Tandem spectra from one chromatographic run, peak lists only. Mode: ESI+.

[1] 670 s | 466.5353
mzs = [214.2522,466.5349]
intensities = [422,10000]

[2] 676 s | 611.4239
mzs = [115.1111,173.1534,253.2165,254.2181,255.2326,256.2355,257.2382,281.2480,282.2509,283.2632,284.2675,309.2792,310.2828,311.2892,312.2959,429.2779,487.3240,608.5598,609.5621,611.4233]
intensities = [101,356,114,80,1825,424,88,913,432,1117,479,1469,606,391,108,109,75,764,791,10000]

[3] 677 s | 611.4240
mzs = [115.1123,173.1550,253.2155,255.2324,256.2358,257.2403,281.2478,282.2500,283.2636,284.2675,309.2793,310.2808,311.2928,312.2969,387.2766,429.2837,608.5610,609.5638,611.4240]
intensities = [69,185,188,1361,342,81,931,328,868,327,1218,435,166,69,56,63,757,624,10000]

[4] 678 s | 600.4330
mzs = [115.1123,117.0907,173.1546,174.1572,175.1339,185.1334,231.1947,233.1754,255.1572,289.2341,311.2184,313.1980,329.2312,369.2638,371.2373,372.2443,387.2697,427.3019,429.2852,445.3138,485.3416,487.3236,488.3351,501.3518,503.3476,543.3832]
intensities = [1817,2073,10000,2327,1459,706,1216,1112,880,666,2073,1245,608,1309,1609,666,1384,1054,1777,1360,851,614,695,602,1013,1042]

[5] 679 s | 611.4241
mzs = [173.1539,231.1959,253.2162,254.2192,255.2323,256.2350,281.2477,282.2511,283.2637,284.2673,285.2685,309.2790,310.2816,311.2924,312.2958,369.2618,429.2790,608.5613,609.5640,611.4232]
intensities = [354,95,257,67,1681,512,1201,388,1392,340,78,1365,551,253,109,76,80,796,572,10000]

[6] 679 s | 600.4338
mzs = [115.1111,117.0913,173.1537,174.1573,175.1347,231.1961,233.1755,255.1556,311.2165,313.1949,369.2644,370.2715,371.2382,387.2709,388.2701,427.3009,429.2847,430.2867,445.3117,446.3149,485.3489,487.3233,488.3235,503.3560,543.3849,544.3875,598.4313]
intensities = [4311,3055,10000,2251,1662,3887,909,1480,2155,1298,2173,1082,1351,2035,979,1662,3532,970,2519,1013,1368,2510,961,1316,961,943,970]

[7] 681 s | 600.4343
mzs = [115.1118,117.0914,173.1524,174.1600,175.1329,231.1961,232.1970,283.2618,311.2227,313.1960,369.2636,371.2386,429.2845,445.3090,485.3429,544.3895,597.4318,598.4368]
intensities = [2930,2081,10000,1830,1830,1260,1100,1559,2410,1150,2600,1410,2480,1180,1480,1140,1040,1260]

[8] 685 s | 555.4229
mzs = [250.2532,280.2654,281.2650,555.4239]
intensities = [983,423,230,10000]

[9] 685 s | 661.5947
mzs = [283.2627,305.2464,307.2633,308.2661,309.2795,310.2824,311.2924,661.5946]
intensities = [764,431,6807,1393,10000,2388,606,2273]

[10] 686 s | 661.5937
mzs = [283.2618,305.2477,307.2634,308.2657,309.2792,310.2817,311.2923,661.5923]
intensities = [623,651,7026,1697,10000,2612,1555,1948]

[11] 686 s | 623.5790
mzs = [269.2474,270.2506,281.2484,282.2472,283.2631,284.2628,295.2622,296.2657,297.2775,298.2811,309.2790,310.2832,311.2900,622.0280,623.5782]
intensities = [9121,2651,1616,572,4214,542,2615,593,1907,452,10000,2319,439,484,2598]

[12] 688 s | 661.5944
mzs = [283.2632,305.2467,307.2635,308.2659,309.2792,310.2820,311.2933,312.2964,661.5914]
intensities = [775,1722,7866,1553,10000,2827,4294,762,2444]

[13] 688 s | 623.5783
mzs = [267.2298,269.2477,270.2502,281.2455,282.2505,283.2632,284.2668,295.2627,296.2653,297.2782,298.2820,309.2785,310.2812,311.2906,623.5766]
intensities = [526,10000,2169,1973,422,5879,1169,5664,1155,2004,638,8076,1827,461,3142]

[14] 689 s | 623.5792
mzs = [255.2300,267.2294,269.2478,270.2505,281.2478,282.2493,283.2633,284.2670,295.2637,296.2679,297.2796,298.2826,309.2792,310.2826,311.2902,623.5785]
intensities = [557,627,10000,2649,2094,442,8062,1859,6406,1465,2756,525,9517,1895,940,2625]

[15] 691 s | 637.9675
mzs = [115.1115,173.1545,231.1954,255.2320,283.2643,284.2671,309.2796,311.2958,635.5779]
intensities = [589,1438,592,1023,10000,1576,1575,846,454]

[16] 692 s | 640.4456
mzs = [115.1125,117.0901,173.1535,231.1964,255.2313,283.2640,284.2682,309.2793,310.2816,311.2937,429.2812,637.5935,640.4453]
intensities = [94,97,380,71,181,1401,349,124,131,188,64,127,10000]

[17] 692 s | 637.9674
mzs = [115.1138,117.0906,173.1546,174.1562,185.1343,231.1950,255.2317,281.2462,283.2637,284.2672,309.2785,310.2827,311.2937,369.2592,427.3042]
intensities = [974,914,3062,519,539,731,567,519,10000,1783,5767,1127,1168,439,526]

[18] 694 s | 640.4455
mzs = [115.1122,117.0912,173.1543,231.1968,255.2324,283.2639,284.2664,309.2792,310.2827,311.2908,312.2978,369.2614,371.2462,387.2757,429.2812,637.5953,638.5962,640.4452]
intensities = [74,69,200,63,79,782,384,297,267,131,53,53,55,53,59,187,112,10000]

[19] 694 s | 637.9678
mzs = [115.1116,173.1541,281.2469,283.2641,284.2678,309.2793,310.2833,311.2934,429.2824]
intensities = [651,2080,692,10000,2190,7876,1653,862,419]

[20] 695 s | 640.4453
mzs = [115.1128,117.0915,173.1543,185.1335,255.2312,281.2477,282.2508,283.2637,284.2672,285.2707,309.2801,310.2824,311.2175,311.2892,312.2957,369.2633,429.2878,636.5890,637.5936,638.5964,640.4445]
intensities = [117,74,286,70,128,110,80,1412,865,145,667,610,72,200,115,83,73,70,495,261,10000]

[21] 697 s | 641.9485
mzs = [283.2636,284.2664,640.4449,641.9473]
intensities = [915,406,10000,926]

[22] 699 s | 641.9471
mzs = [283.2632,284.2661,285.2701,309.2782,310.2814,311.2868,638.5967,640.4450,641.9525]
intensities = [2245,1616,625,809,1060,699,950,10000,1093]

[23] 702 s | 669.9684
mzs = [283.2632,284.2688,309.2803,310.2825,311.2974,487.3257,666.6047,667.6025,669.9675]
intensities = [4301,1068,1990,1259,1126,690,1016,1619,10000]

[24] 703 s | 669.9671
mzs = [173.1545,174.1589,231.1994,281.2466,283.2629,284.2684,309.2768,310.2861,666.6072,667.5980,669.9666]
intensities = [1153,401,350,357,921,459,750,679,304,444,10000]

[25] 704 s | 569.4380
mzs = [383.3316,567.3919,569.4388]
intensities = [718,445,10000]

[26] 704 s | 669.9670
mzs = [115.1107,117.0925,173.1546,283.2648,284.2662,309.2783,310.2809,311.2871,347.2813,369.2578,429.2769,485.3428,503.3434,621.4253,666.6004,667.5911,669.9663]
intensities = [99,128,418,367,112,225,158,80,74,80,150,74,89,82,104,79,10000]

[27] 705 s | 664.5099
mzs = [115.1126,117.0904,173.1543,174.1622,175.1354,185.1380,214.1578,231.1963,233.1748,283.2636,309.2790,310.2821,311.2232,311.2929,371.2419,387.2720,427.3089,429.2791,621.4193,662.6071]
intensities = [1077,742,4133,410,601,630,1127,1421,464,2135,10000,2234,499,571,489,482,549,497,452,2988]

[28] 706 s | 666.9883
mzs = [115.1126,117.0910,173.1540,174.1592,175.1327,185.1341,214.1581,231.1957,233.1757,255.1571,283.2633,284.2636,289.2345,309.2817,310.2819,311.2178,311.2875,369.2591,371.2412,387.2729,429.2802,445.3177,487.3259]
intensities = [2520,2086,10000,1331,1473,1740,1284,2119,1061,656,2428,792,839,3418,2284,889,656,918,1115,742,889,617,767]

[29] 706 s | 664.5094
mzs = [115.1125,117.0907,173.1546,174.1582,175.1335,185.1355,231.1965,283.2648,309.2795,310.2829,311.2923,369.2618,429.2838,487.3247,662.6086]
intensities = [1213,821,3706,502,634,786,1200,1543,10000,2096,581,411,451,576,2578]

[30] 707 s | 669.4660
mzs = [115.1124,173.1539,185.1331,231.1957,429.2822,669.4662]
intensities = [68,351,51,66,60,10000]

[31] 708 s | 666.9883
mzs = [115.1117,117.0915,173.1546,174.1561,175.1339,185.1334,214.1561,231.1969,233.1746,283.2635,289.2395,309.2794,310.2817,311.2169,369.2578,371.2423,387.2711,389.2536,427.3018,429.2795,445.3123,485.3409,487.3213,543.3844,545.3617,663.6120]
intensities = [3386,1237,10000,1461,873,1810,764,2438,649,1592,983,3499,2260,743,1486,1392,1031,649,1174,1140,637,782,922,867,630,873]

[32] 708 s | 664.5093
mzs = [115.1120,117.0912,173.1539,174.1560,175.1341,185.1350,214.1558,231.1946,233.1761,283.2633,309.2786,310.2812,311.2895,369.2603,371.2392,429.2845,662.6062]
intensities = [1208,967,4937,643,516,781,542,963,522,663,10000,2000,735,509,455,876,2445]

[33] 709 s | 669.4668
mzs = [115.1129,173.1539,185.1341,231.1961,283.2633,371.2421,429.2782,669.4656]
intensities = [90,290,81,70,65,59,52,10000]

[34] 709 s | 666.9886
mzs = [115.1122,117.0906,173.1547,174.1571,175.1333,185.1335,214.1562,231.1955,233.1759,255.1572,283.2634,289.2372,309.2792,310.2823,311.2180,313.2020,369.2592,371.2410,387.2706,429.2820,487.3227,503.3459,663.6099]
intensities = [4329,1707,10000,1538,1442,1857,1600,2661,1187,806,1243,1426,3733,2383,845,1044,1226,1426,848,1866,1193,792,1024]

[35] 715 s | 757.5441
mzs = [227.2001,228.2072,229.2024,757.5428]
intensities = [501,527,207,10000]

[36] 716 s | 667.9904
mzs = [171.1386,172.1442,173.1543,199.1743,283.2624,309.2791,310.2839,311.2860,312.2923,664.6173,665.5684]
intensities = [10000,3154,4163,1969,6309,9634,7402,4773,3884,3379,7300]

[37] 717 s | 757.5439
mzs = [227.2031,228.2024,757.5444]
intensities = [601,382,10000]

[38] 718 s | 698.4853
mzs = [173.1566,698.4869]
intensities = [734,10000]

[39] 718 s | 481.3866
mzs = [481.2580,481.3865]
intensities = [445,10000]

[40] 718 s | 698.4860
mzs = [115.1139,173.1552,214.1569,231.1969,369.2655,698.4859]
intensities = [268,709,209,169,209,10000]

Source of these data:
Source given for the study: Homo sapiens
Mass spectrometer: maXis
Health: no asthma
Material: child mattress dust
Data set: Mattress Dust
